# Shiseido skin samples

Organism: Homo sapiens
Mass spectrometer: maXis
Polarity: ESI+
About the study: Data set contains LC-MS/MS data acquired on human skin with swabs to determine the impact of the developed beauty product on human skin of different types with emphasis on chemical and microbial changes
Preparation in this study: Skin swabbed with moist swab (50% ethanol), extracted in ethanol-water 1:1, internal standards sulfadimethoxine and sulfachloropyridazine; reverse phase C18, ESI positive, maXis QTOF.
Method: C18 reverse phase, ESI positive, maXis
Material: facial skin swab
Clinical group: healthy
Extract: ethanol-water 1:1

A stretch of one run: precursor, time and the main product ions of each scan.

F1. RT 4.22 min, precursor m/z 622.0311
mz,intensity
101.058,7
168.002,7
177.113,11
215.098,7
228.907,6
229.930,13
253.083,7
285.966,7
287.978,6
305.141,8
399.108,7
414.967,9
455.982,6
477.241,7
494.801,7
599.178,9
600.479,6
622.027,100

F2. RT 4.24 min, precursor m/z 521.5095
mz,intensity
133.084,14
175.988,10
227.930,11
237.110,12
244.982,10
261.109,10
295.146,10
299.928,14
395.479,17
442.488,11
452.507,12
473.042,10
498.485,19
498.999,17
507.497,100
508.020,10
508.148,12
519.315,27

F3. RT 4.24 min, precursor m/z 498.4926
mz,intensity
133.090,70
135.079,56
154.090,69
168.145,57
194.131,60
239.933,73
311.029,86
331.107,62
342.096,81
392.874,64
437.180,84
451.492,60
454.138,98
463.133,100
463.288,59
471.090,81
481.131,62
481.757,58

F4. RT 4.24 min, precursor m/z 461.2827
mz,intensity
103.076,100
117.090,17
133.085,35
147.089,24
161.112,23
177.110,25
202.115,22
250.172,18
261.109,19
311.083,17
324.216,20
341.225,17
374.851,19
380.871,20
386.328,20
407.748,17
443.078,19
459.163,23

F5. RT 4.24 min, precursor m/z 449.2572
mz,intensity
103.074,61
133.085,100
161.123,38
166.062,50
233.091,35
240.899,35
260.047,35
260.916,42
298.122,51
309.165,36
369.878,47
401.291,35
409.223,50
419.233,37
428.835,34
438.840,41
447.238,75
447.267,47

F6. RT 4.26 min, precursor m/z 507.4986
mz,intensity
113.070,17
203.915,16
226.214,28
233.087,15
265.941,17
321.966,43
332.213,20
350.875,16
357.906,16
401.017,16
443.808,16
462.996,16
480.529,16
489.235,27
489.833,19
498.497,67
499.510,24
507.496,100

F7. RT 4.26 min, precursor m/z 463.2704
mz,intensity
89.060,23
147.102,23
202.117,26
359.877,17
360.857,18
368.880,19
369.877,20
383.953,19
405.217,19
440.921,20
441.306,18
446.844,25
446.893,26
447.870,20
460.282,25
461.242,27
461.289,34
463.269,100

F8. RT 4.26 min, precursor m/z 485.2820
mz,intensity
117.092,13
147.101,22
181.109,14
232.929,13
239.134,12
255.148,18
295.124,17
306.127,14
369.411,15
376.902,15
389.048,13
392.829,14
451.048,11
465.294,12
482.261,20
482.774,21
483.304,18
485.285,100

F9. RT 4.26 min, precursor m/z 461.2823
mz,intensity
89.060,63
103.051,55
103.076,100
130.073,73
175.099,42
199.029,55
211.130,48
220.104,45
224.131,54
277.226,41
287.853,68
371.964,49
397.253,58
427.208,48
428.684,43
441.197,65
443.824,48
459.267,61

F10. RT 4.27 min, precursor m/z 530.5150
mz,intensity
89.060,64
95.009,56
122.044,46
153.102,61
153.127,58
188.161,54
208.078,62
264.066,58
356.091,78
356.321,70
411.046,53
459.240,58
498.496,100
507.511,94
508.008,56
510.518,59
516.493,69
528.797,77

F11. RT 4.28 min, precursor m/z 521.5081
mz,intensity
96.012,16
172.007,15
234.079,16
254.968,17
337.002,19
389.054,14
421.228,15
423.223,18
437.244,14
498.497,62
499.012,18
500.281,15
500.500,18
500.822,15
507.500,100
516.512,27
519.281,29
519.334,48

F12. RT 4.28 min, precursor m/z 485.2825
mz,intensity
103.073,41
133.089,25
165.075,21
194.065,23
195.109,28
213.139,21
235.153,22
247.931,27
281.085,29
361.241,22
396.854,23
423.743,21
432.013,21
474.930,23
482.278,29
482.803,49
483.255,42
485.283,100

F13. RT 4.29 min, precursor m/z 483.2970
mz,intensity
103.078,100
111.043,21
117.091,32
135.091,24
140.093,26
147.105,38
167.108,22
189.172,22
199.059,27
252.109,24
253.156,37
265.146,26
309.148,22
423.241,27
446.865,21
481.182,22
481.244,36
483.302,23

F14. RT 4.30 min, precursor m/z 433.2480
mz,intensity
117.091,23
221.135,19
225.122,17
245.140,100
247.088,15
261.140,22
305.098,16
317.171,25
335.173,23
348.805,27
368.911,27
375.216,28
377.232,19
378.945,17
415.233,19
420.219,18
430.284,17
431.267,18

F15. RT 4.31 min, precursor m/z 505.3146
mz,intensity
103.075,100
117.091,45
124.079,36
147.101,53
249.152,34
250.908,27
273.888,28
369.378,29
391.855,28
395.478,47
404.484,28
456.212,31
498.493,79
498.987,39
502.294,29
503.294,43
503.330,33
505.320,66

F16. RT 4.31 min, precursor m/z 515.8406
mz,intensity
103.079,80
117.093,34
131.068,25
133.085,54
147.103,61
148.103,25
177.109,45
191.127,24
235.163,25
305.205,26
307.157,26
321.087,24
328.128,27
385.283,36
389.199,26
433.238,27
507.494,73
514.300,100

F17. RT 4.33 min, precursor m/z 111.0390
mz,intensity
79.016,11
85.028,100
91.036,36
96.010,100

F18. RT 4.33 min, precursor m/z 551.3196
mz,intensity
103.073,10
104.082,9
162.100,8
173.108,11
195.108,7
229.085,16
239.134,11
379.201,9
437.434,7
479.268,8
508.807,7
526.986,18
527.486,6
528.293,7
548.304,10
548.847,14
549.343,17
551.323,100

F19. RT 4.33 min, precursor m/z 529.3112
mz,intensity
103.076,60
107.074,32
117.095,31
177.118,40
187.124,38
203.054,32
333.816,32
340.855,34
369.195,35
443.396,32
480.504,34
498.494,38
507.494,46
508.001,63
514.670,31
519.516,31
526.804,63
529.311,100

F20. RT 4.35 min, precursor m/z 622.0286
mz,intensity
109.062,6
137.096,6
191.953,6
228.913,7
274.925,8
410.855,6
413.989,7
443.111,7
456.974,7
477.988,12
479.787,7
508.499,7
540.016,6
543.298,6
564.511,6
567.310,8
580.515,8
622.029,100

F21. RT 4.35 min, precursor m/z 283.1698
mz,intensity
81.068,25
107.049,100
138.027,35
153.129,20
189.116,52
212.981,3
213.148,12
229.171,22
259.125,23
261.907,26
265.084,21
265.139,30
269.918,18
277.109,10

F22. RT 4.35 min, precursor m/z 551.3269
mz,intensity
103.075,51
133.088,14
137.064,8
147.107,10
187.141,9
221.137,7
264.180,10
292.162,7
313.069,9
339.921,8
341.215,8
469.320,7
494.985,8
548.329,12
548.875,13
549.287,12
549.343,23
551.320,100

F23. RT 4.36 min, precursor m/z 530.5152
mz,intensity
97.014,72
126.053,94
176.898,100
197.103,93
241.087,86
315.963,76
346.861,66
354.849,70
418.965,74
442.476,73
451.295,69
471.515,72
471.786,70
475.299,94
490.275,90
502.386,87
507.488,81
513.216,88

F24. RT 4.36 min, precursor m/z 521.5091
mz,intensity
133.099,9
154.064,10
235.155,12
247.931,11
309.191,9
404.488,11
413.929,10
422.931,13
426.322,11
451.489,10
498.495,62
498.600,11
498.993,34
507.496,100
507.547,13
508.514,11
509.490,11
519.321,14

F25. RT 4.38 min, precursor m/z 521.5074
mz,intensity
133.088,43
177.109,48
236.957,34
262.111,37
293.132,45
326.702,41
382.820,48
395.485,44
396.384,45
419.240,38
434.340,38
458.245,35
498.479,35
503.486,33
507.492,100
516.491,46
519.011,41
519.327,93

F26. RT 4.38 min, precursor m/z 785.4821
mz,intensity
95.083,3
300.153,3
329.158,4
385.207,3
441.259,3
444.771,3
465.157,3
504.799,4
607.371,4
663.373,3
685.368,3
690.705,3
706.907,3
768.217,4
782.548,3
783.280,3
783.474,10
785.488,100

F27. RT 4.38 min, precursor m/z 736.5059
mz,intensity
77.038,25
165.125,20
230.122,19
277.141,24
369.058,23
370.220,27
404.121,31
476.036,32
493.593,22
502.427,19
513.763,18
526.558,24
566.255,24
582.360,21
626.362,20
662.310,19
733.330,23
736.503,100

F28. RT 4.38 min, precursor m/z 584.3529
mz,intensity
95.054,41
103.075,100
103.104,42
117.088,38
117.117,32
147.102,99
155.017,42
159.126,37
160.090,37
175.070,35
197.085,46
259.122,32
296.998,32
333.221,33
425.881,38
514.205,33
581.412,38
582.311,41

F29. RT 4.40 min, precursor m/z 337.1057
mz,intensity
155.096,2
184.120,12
225.064,10
231.175,9
236.858,9
253.869,23
267.906,2
290.120,18
306.905,15
309.726,14
335.194,21
335.214,25
335.240,20
337.106,100

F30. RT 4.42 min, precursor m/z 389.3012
mz,intensity
146.087,9
207.110,4
262.108,4
269.917,4
270.244,46
271.250,10
285.043,4
290.918,4
292.902,6
297.891,4
298.836,4
306.856,4
352.867,5
370.884,6
372.721,4
387.176,4
387.226,6
389.302,100

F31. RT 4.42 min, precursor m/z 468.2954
mz,intensity
87.061,11
103.076,100
117.091,29
133.086,41
151.086,11
161.121,22
167.109,16
177.110,26
191.127,31
224.128,12
253.156,13
269.925,11
298.200,14
315.182,12
333.192,12
435.792,11
459.831,13
468.296,18

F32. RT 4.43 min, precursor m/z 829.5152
mz,intensity
95.085,7
242.148,9
270.876,7
302.155,8
327.093,8
386.126,7
467.231,7
487.267,8
509.322,8
583.922,7
583.993,8
603.921,8
641.210,9
730.992,9
807.426,7
825.964,16
827.961,16
829.509,100

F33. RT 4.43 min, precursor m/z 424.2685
mz,intensity
103.075,100
117.081,50
143.103,45
145.083,56
147.103,71
177.108,61
191.138,65
203.179,40
205.143,68
223.127,36
231.196,38
267.097,40
277.160,49
291.123,37
300.039,45
319.197,59
377.241,41
422.738,52

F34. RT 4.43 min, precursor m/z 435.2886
mz,intensity
89.061,19
99.988,25
103.078,33
117.091,21
123.115,25
134.090,26
142.093,25
147.102,35
165.086,23
179.083,28
235.163,25
259.129,25
291.150,23
293.121,24
298.191,24
361.793,21
417.222,20
433.254,100

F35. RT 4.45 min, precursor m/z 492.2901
mz,intensity
103.074,16
103.093,4
117.090,18
129.071,6
133.092,7
147.103,10
161.114,8
177.113,7
180.102,4
191.134,4
358.222,4
407.234,4
410.154,4
445.948,5
461.277,6
489.292,7
489.780,5
492.290,100

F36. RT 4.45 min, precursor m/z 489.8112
mz,intensity
89.062,20
103.076,100
117.092,52
131.113,14
133.085,41
143.066,12
147.101,67
151.075,9
161.119,31
177.112,24
191.129,9
194.765,11
202.118,12
203.130,9
209.143,10
224.128,10
275.169,10
297.180,15

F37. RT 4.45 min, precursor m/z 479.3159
mz,intensity
89.060,15
103.076,100
118.095,13
133.087,79
147.102,94
151.088,15
177.114,41
191.119,15
199.088,15
253.148,14
287.145,13
301.175,12
323.208,12
363.804,16
402.253,12
429.859,12
476.270,31
477.273,37

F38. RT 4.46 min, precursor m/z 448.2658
mz,intensity
133.085,19
147.112,32
160.090,25
177.108,23
193.121,18
203.123,24
209.103,20
224.898,23
225.134,21
249.150,19
266.120,24
272.159,18
325.149,26
348.183,19
403.169,30
430.844,22
445.279,24
448.267,100

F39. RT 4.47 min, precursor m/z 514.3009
mz,intensity
89.061,10
103.076,16
104.077,11
117.098,8
133.082,5
133.110,7
134.092,4
147.102,14
177.112,10
189.125,4
191.135,8
227.127,6
235.154,4
421.235,6
511.299,6
511.794,24
512.328,8
514.303,100

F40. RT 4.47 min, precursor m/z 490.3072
mz,intensity
89.059,46
103.075,74
117.093,100
133.084,53
147.102,80
158.093,28
161.120,47
162.114,22
177.113,73
209.129,26
233.064,25
235.154,27
297.112,22
347.190,29
380.846,22
412.792,27
415.653,27
470.232,29

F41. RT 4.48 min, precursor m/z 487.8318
mz,intensity
103.075,100
117.089,40
117.111,14
133.083,21
147.102,46
180.108,19
188.094,15
189.043,23
209.142,16
221.139,18
260.136,17
297.193,14
303.129,21
339.841,18
345.989,17
354.111,16
377.890,21
451.252,15

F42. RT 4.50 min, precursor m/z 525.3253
mz,intensity
89.061,31
103.076,83
117.090,73
118.091,22
129.095,23
133.089,17
147.102,100
161.115,25
177.114,24
177.137,26
191.127,18
227.125,22
235.151,21
327.202,39
467.673,15
508.002,26
522.317,24
523.269,19

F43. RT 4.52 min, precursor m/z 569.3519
mz,intensity
87.079,13
89.059,19
103.075,100
117.090,64
133.085,21
147.101,41
148.105,10
151.083,10
161.118,22
175.141,8
177.113,25
184.119,8
187.115,9
223.156,8
231.139,8
273.194,8
548.037,10
567.802,8

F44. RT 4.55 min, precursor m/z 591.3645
mz,intensity
103.076,100
107.071,14
117.090,23
133.087,23
147.102,34
161.116,20
177.111,21
191.135,10
217.103,10
221.139,10
222.146,14
239.132,18
253.156,23
307.169,10
325.241,9
588.340,16
588.812,10
589.323,9

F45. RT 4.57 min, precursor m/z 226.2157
mz,intensity
109.095,13
127.097,15
153.089,19
168.925,17
177.010,32
184.940,17
187.097,11
189.129,18
206.977,47
209.164,17
209.952,14
212.112,14
222.025,11
226.214,100

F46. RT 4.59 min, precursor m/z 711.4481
mz,intensity
103.075,6
133.085,4
147.101,8
184.067,3
199.094,2
329.023,3
345.702,3
349.147,3
445.957,3
465.926,3
496.765,3
533.847,3
588.832,3
594.383,3
708.460,3
709.406,3
709.936,7
711.447,100

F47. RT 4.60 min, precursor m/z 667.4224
mz,intensity
83.051,5
103.076,6
117.094,10
124.084,6
133.082,8
147.102,9
177.113,10
178.076,5
239.144,7
282.849,7
292.155,5
435.979,5
455.287,6
561.325,5
569.458,5
586.046,6
665.371,7
667.421,100

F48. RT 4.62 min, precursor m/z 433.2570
mz,intensity
103.075,12
117.093,6
118.090,7
147.104,8
177.048,6
187.106,8
213.111,9
227.129,6
246.144,7
262.184,6
275.128,7
313.831,7
335.181,7
364.694,8
373.169,8
430.747,6
431.236,14
433.260,100

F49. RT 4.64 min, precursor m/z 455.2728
mz,intensity
89.057,10
103.075,14
133.086,8
147.104,13
148.104,7
161.116,8
177.115,7
191.128,8
301.104,5
329.189,5
343.206,6
343.742,5
347.868,5
394.785,6
452.764,13
452.793,16
453.287,10
455.273,100

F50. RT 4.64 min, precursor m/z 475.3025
mz,intensity
87.046,18
103.077,100
117.092,37
118.093,15
133.088,16
147.104,72
148.104,15
161.117,29
165.098,16
173.116,13
177.115,47
180.103,20
191.131,10
209.127,20
216.137,14
219.157,12
419.225,13
447.255,12

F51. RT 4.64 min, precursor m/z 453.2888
mz,intensity
103.075,100
117.091,34
147.102,26
162.127,10
177.117,12
191.124,12
199.061,12
202.115,11
205.152,11
209.133,15
215.134,10
220.147,11
319.925,11
359.205,11
361.172,13
426.300,12
445.260,12
453.292,18

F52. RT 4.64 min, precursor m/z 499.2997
mz,intensity
103.076,34
104.080,3
117.091,17
133.084,9
147.101,12
161.120,10
177.111,6
199.092,6
205.142,4
209.136,4
213.113,3
268.155,5
275.166,3
483.907,4
496.288,7
496.800,8
497.314,9
499.299,100

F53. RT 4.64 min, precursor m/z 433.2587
mz,intensity
101.058,10
147.105,10
222.073,10
236.156,10
240.231,11
244.125,11
251.130,9
293.196,9
315.154,10
317.166,12
341.089,10
365.271,10
392.876,9
405.904,9
415.255,10
430.754,11
431.246,16
433.255,100

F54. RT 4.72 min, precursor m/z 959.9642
mz,intensity
157.106,13
214.253,12
269.109,9
290.188,11
313.167,10
343.196,13
388.978,16
442.086,11
455.266,10
480.484,15
517.481,16
553.273,14
574.290,10
594.161,10
686.341,12
818.867,9
870.857,10
959.963,100

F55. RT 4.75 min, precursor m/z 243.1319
mz,intensity
125.090,37
143.117,37
156.033,28
184.173,32
192.025,38
194.970,28
203.061,27
204.004,34
207.136,25
215.114,46
218.898,33
222.032,52
229.004,25
232.915,29
234.128,82
235.111,26
240.025,70
243.132,100

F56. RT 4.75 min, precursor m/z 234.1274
mz,intensity
87.084,66
123.113,48
171.136,68
176.953,43
194.966,100
203.979,61
204.002,70
210.081,98
212.954,48
212.977,54
214.971,96
215.118,84
223.126,50
224.040,46
224.922,23
225.112,74

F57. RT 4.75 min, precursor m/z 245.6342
mz,intensity
88.077,40
130.998,52
145.096,59
194.963,65
202.022,44
204.008,47
213.976,48
214.968,38
216.114,82
216.878,63
222.011,100
240.023,74
241.045,35
241.772,9

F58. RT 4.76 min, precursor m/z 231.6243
mz,intensity
115.071,54
167.963,53
174.972,11
183.213,40
198.080,72
212.972,100
215.086,15

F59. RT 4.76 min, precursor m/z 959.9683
mz,intensity
167.089,15
177.058,12
196.154,12
328.130,13
374.241,14
378.924,14
470.817,18
479.434,13
601.953,16
655.124,11
741.963,14
758.575,12
892.645,13
928.314,14
934.626,13
946.043,13
957.986,25
959.965,100

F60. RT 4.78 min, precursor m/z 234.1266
mz,intensity
107.048,72
115.998,79
129.056,60
134.010,74
151.074,57
163.007,62
168.146,68
172.958,54
173.037,92
175.940,97
181.077,35
183.013,49
191.085,95
193.091,100
194.942,96
210.946,19
215.921,48
223.193,17

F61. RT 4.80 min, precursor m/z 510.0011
mz,intensity
123.042,30
131.077,26
133.087,55
147.103,41
175.102,28
193.035,31
221.149,28
245.939,26
321.924,47
360.054,31
428.329,29
455.297,31
459.828,42
480.488,28
498.489,94
498.521,65
507.495,100
507.995,64

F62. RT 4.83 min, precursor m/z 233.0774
mz,intensity
135.052,19
206.996,16
215.965,20
220.886,14
220.970,4
233.078,100

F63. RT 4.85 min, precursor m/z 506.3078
mz,intensity
103.076,19
117.091,8
118.091,4
147.101,8
161.115,3
177.112,5
184.114,3
191.129,4
227.122,3
271.146,3
373.216,3
446.659,3
475.300,3
503.300,11
503.788,7
503.837,5
504.326,6
506.305,100

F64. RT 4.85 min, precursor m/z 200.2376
mz,intensity
113.963,8
175.091,2
184.073,7
200.236,100

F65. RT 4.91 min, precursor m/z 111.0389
mz,intensity
88.023,100
91.030,44
96.012,70
97.032,71
100.034,33

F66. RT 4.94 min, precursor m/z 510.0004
mz,intensity
89.060,48
103.073,29
133.084,37
147.101,47
197.131,31
207.064,30
229.918,37
280.890,34
297.192,39
442.176,28
457.260,28
498.490,72
498.997,30
506.303,46
506.959,41
507.305,68
507.504,100
508.005,36

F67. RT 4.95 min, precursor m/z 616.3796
mz,intensity
89.059,8
117.092,9
133.083,16
163.095,10
168.109,8
172.105,10
221.134,18
243.120,10
278.691,9
359.135,9
385.225,9
449.264,10
540.610,12
567.307,9
613.862,10
614.409,13
614.879,9
616.375,100

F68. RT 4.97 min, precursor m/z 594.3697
mz,intensity
89.060,100
104.078,35
158.084,52
283.176,36
319.934,37
325.811,41
376.994,36
381.188,36
394.990,35
406.236,43
434.244,40
442.282,41
443.264,50
577.989,34
587.285,46
591.360,42
592.350,45
592.681,42

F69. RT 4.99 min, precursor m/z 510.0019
mz,intensity
97.063,16
107.085,15
150.953,14
244.982,18
271.002,19
277.197,14
320.935,19
377.989,20
394.847,13
398.859,18
404.479,14
433.953,15
470.180,17
480.990,24
493.320,21
498.493,84
507.494,100
508.007,28

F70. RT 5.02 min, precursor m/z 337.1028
mz,intensity
124.113,9
136.076,8
161.096,13
161.135,9
188.921,10
199.121,11
229.073,5
242.151,16
252.104,21
258.892,7
263.053,4
265.063,10
273.843,13
283.083,10
307.947,10
335.182,8
335.221,29
337.104,100

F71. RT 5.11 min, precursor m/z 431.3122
mz,intensity
89.061,10
117.093,4
133.084,6
147.105,7
175.138,5
176.071,4
188.130,5
208.789,5
254.248,100
255.248,19
281.824,4
298.274,33
299.277,17
312.255,12
407.893,5
411.870,6
429.241,5
431.312,11

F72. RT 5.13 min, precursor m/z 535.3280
mz,intensity
103.076,8
117.090,7
133.088,11
147.097,5
150.090,5
161.118,5
246.116,5
257.162,4
267.178,4
349.346,5
396.305,4
422.793,6
435.257,5
532.326,11
532.824,14
533.316,11
533.349,7
535.327,100

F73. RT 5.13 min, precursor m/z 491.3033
mz,intensity
103.074,11
117.091,14
131.109,6
133.085,14
147.101,10
165.099,7
177.109,14
179.116,8
180.106,6
250.175,6
254.245,6
303.092,7
362.719,6
415.248,6
456.916,6
488.792,11
489.308,7
491.301,100

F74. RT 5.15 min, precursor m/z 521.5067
mz,intensity
89.066,38
103.079,52
117.091,72
131.109,56
141.099,31
147.101,44
177.112,76
184.122,44
191.129,40
245.071,37
348.977,39
399.250,32
442.477,35
498.487,77
507.505,100
508.015,63
516.494,76
519.321,59
